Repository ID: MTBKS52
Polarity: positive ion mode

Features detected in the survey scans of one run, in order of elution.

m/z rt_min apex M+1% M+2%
283.220 12.22 1.7e1 - -
139.989 12.24 6.7e1 - -
327.248 12.24 5.7e1 - -
480.303 12.24 4.2e1 - -
537.341 12.24 2.7e1 - -
493.316 12.24 3.7e1 - -
449.290 12.24 3.6e1 - -
545.380 12.25 4.6e1 - -
349.293 12.25 2.2e1 - -
489.162 12.26 1.8e1 - -
277.219 12.27 5.0e1 - -
115.965 12.27 3.4e1 - -
295.227 12.27 2.9e1 - -
405.253 12.27 2.2e1 - -
335.259 12.28 6.3e1 - -
433.240 12.28 5.9e1 - -
128.953 12.28 3.2e1 - -
261.227 12.28 2.8e1 - -
130.968 12.28 2.1e1 - -
434.235 12.29 1.6e1 - -
415.227 12.30 6.3e1 - -
111.979 12.30 1.6e1 - -
679.421 12.30 1.7e1 - -
433.233 12.31 5.5e1 - -
145.952 12.31 2.7e1 - -
112.960 12.31 2.6e1 - -
434.247 12.31 1.6e1 - -
158.963 12.34 7.6e1 - -
223.985 12.34 3.3e1 - -
261.227 12.35 2.1e1 - -
113.964 12.36 5.2e1 - -
455.220 12.36 3.1e1 - -
335.263 12.37 5.4e1 - -
327.248 12.37 2.9e1 - -
335.256 12.38 5.7e1 - -
703.386 12.39 4.6e1 - -
143.961 12.43 5.5e1 - -
112.519 12.43 2.3e1 - -
101.070 12.46 2.1e1 - -
556.452 12.46 1.6e1 - -
433.233 12.46 3.7e1 - -
113.014 12.46 2.5e1 - -
100.012 12.46 1.9e1 - -
141.958 12.47 6.3e1 - -
140.954 12.49 3.0e1 - -
139.987 12.51 6.5e1 - -
355.292 12.52 4.0e1 - -
154.966 12.55 3.2e1 - -
412.209 12.55 2.9e1 - -
284.913 12.55 1.6e1 - -
544.334 12.56 7.9e1 38 -
182.967 12.56 5.5e1 17 -
289.638 12.56 4.1e1 - -
288.639 12.56 3.1e1 - -
415.223 12.56 2.5e1 - -
512.416 12.56 2.1e1 - -
411.097 12.56 2.0e1 - -
141.962 12.57 6.4e1 - -
240.101 12.57 2.6e1 - -
140.949 12.57 2.1e1 - -
455.229 12.57 1.6e1 - -
186.955 12.57 2.9e1 - -
290.640 12.57 2.3e1 - -
184.985 12.59 5.7e1 - -
140.993 12.59 3.6e1 - -
145.955 12.60 2.5e1 - -
158.963 12.61 6.8e1 - -
301.140 12.61 5.7e1 - -
149.023 12.61 5.5e1 - -
112.517 12.62 3.3e1 - -
154.961 12.63 2.1e1 - -
140.954 12.63 2.3e1 - -
468.383 12.64 2.3e1 - -
512.414 12.65 2.1e1 - -
243.884 12.66 2.4e1 - -
154.973 12.68 3.9e1 - -
137.963 12.68 1.9e1 - -
335.252 12.68 1.8e1 - -
110.018 12.68 4.7e1 - -
142.994 12.68 1.9e1 - -
125.962 12.68 1.7e1 - -
128.949 12.69 2.9e1 14 -
473.341 12.71 5.6e1 - -
145.951 12.71 2.0e1 - -
182.963 12.72 5.4e1 - -
407.339 12.72 2.2e1 - -
138.975 12.72 2.1e1 - -
101.070 12.74 2.1e1 - -
101.507 12.74 1.7e1 - -
141.963 12.74 8.2e1 - -
186.980 12.75 4.2e1 - -
182.968 12.76 6.1e1 - -
522.355 12.76 2.4e1 - -
112.965 12.76 1.6e1 - -
137.966 12.78 2.2e1 - -
140.995 12.79 3.7e1 - -
140.954 12.79 2.9e1 - -
429.320 12.80 7.7e1 - -
145.952 12.80 2.7e1 - -
128.953 12.80 2.4e1 - -
565.200 12.83 1.8e1 - -
335.258 12.84 6.1e1 - -
490.261 12.84 2.7e1 - -
100.012 12.84 2.4e1 - -
471.248 12.85 8.1e1 - -
141.957 12.85 5.0e1 - -
156.986 12.85 1.8e1 - -
138.969 12.85 1.7e1 - -
125.969 12.86 1.7e1 - -
141.965 12.87 7.7e1 - -
130.965 12.87 1.8e1 - -
143.958 12.88 5.1e1 - -
529.248 12.88 4.7e1 - -
565.205 12.89 3.9e1 - -
154.969 12.89 3.3e1 - -
112.519 12.89 3.0e1 - -
545.391 12.89 1.6e1 - -
385.294 12.90 6.1e1 - -
113.018 12.90 2.8e1 - -
473.344 12.90 2.7e1 - -
531.270 12.90 8.8e1 29 -
158.965 12.91 5.3e1 - -
563.197 12.92 3.4e1 - -
548.380 12.92 3.0e1 - -
241.885 12.95 4.9e1 - -
429.318 12.95 4.6e1 - -
154.965 12.95 2.8e1 - -
195.996 12.95 1.6e1 - -
184.986 12.96 5.8e1 - -
137.962 12.96 2.4e1 - -
223.987 12.96 3.6e1 - -
141.960 12.97 7.9e1 - -
112.516 12.97 3.5e1 - -
139.986 12.98 7.0e1 - -
154.971 13.01 3.8e1 - -
747.444 13.01 3.7e1 - -
184.988 13.01 6.0e1 - -
510.360 13.01 5.0e1 - -
182.964 13.02 5.7e1 - -
747.421 13.02 3.4e1 - -
165.986 13.02 3.2e1 - -
145.953 13.02 2.6e1 - -
335.259 13.03 5.0e1 31 -
975.442 13.03 2.0e1 - -
693.460 13.04 6.2e1 - -
891.548 13.04 4.6e1 - -
927.434 13.04 3.5e1 - -
637.219 13.05 2.2e1 - -
929.431 13.06 1.9e1 - -
463.716 13.06 1.6e1 - -
341.271 13.07 3.9e1 - -
855.487 13.08 2.5e1 - -
634.448 13.09 2.3e1 - -
184.982 13.10 6.5e1 - -
182.969 13.10 6.1e1 - -
141.985 13.10 3.7e1 - -
140.956 13.10 3.2e1 - -
100.009 13.10 2.1e1 - -
140.996 13.11 3.9e1 - -
101.072 13.12 1.9e1 - -
660.374 13.12 2.3e1 - -
575.404 13.12 1.8e1 - -
466.214 13.13 8.2e1 - -
154.973 13.13 4.2e1 - -
271.189 13.13 3.5e1 - -
223.991 13.13 3.3e1 - -
596.304 13.13 2.5e1 - -
901.474 13.13 2.2e1 - -
975.462 13.13 1.9e1 - -
890.544 13.14 8.3e1 - -
466.721 13.14 4.6e1 - -
335.258 13.14 4.2e1 - -
747.429 13.14 3.3e1 - -
465.717 13.15 7.5e1 - -
712.464 13.15 5.8e1 - -
464.223 13.15 4.8e1 64 -
141.961 13.16 7.3e1 - -
464.216 13.16 3.3e1 - -
113.014 13.16 2.9e1 - -
142.991 13.17 2.9e1 - -
100.012 13.17 2.3e1 - -
551.354 13.17 3.0e1 - -
261.222 13.17 1.8e1 - -
157.086 13.18 1.6e1 - -
182.964 13.20 6.8e1 - -
507.334 13.20 2.3e1 - -
145.956 13.20 2.2e1 - -
417.248 13.22 3.8e1 - -
457.226 13.23 3.6e1 - -
491.175 13.24 3.1e1 - -
141.962 13.25 7.6e1 - -
101.509 13.25 1.8e1 - -
779.460 13.28 6.2e1 - -
113.965 13.28 4.3e1 - -
417.235 13.28 3.9e1 - -
243.884 13.28 3.6e1 - -
111.520 13.28 5.5e1 - -
128.949 13.28 2.0e1 - -
223.987 13.29 3.8e1 - -
546.390 13.29 2.6e1 - -
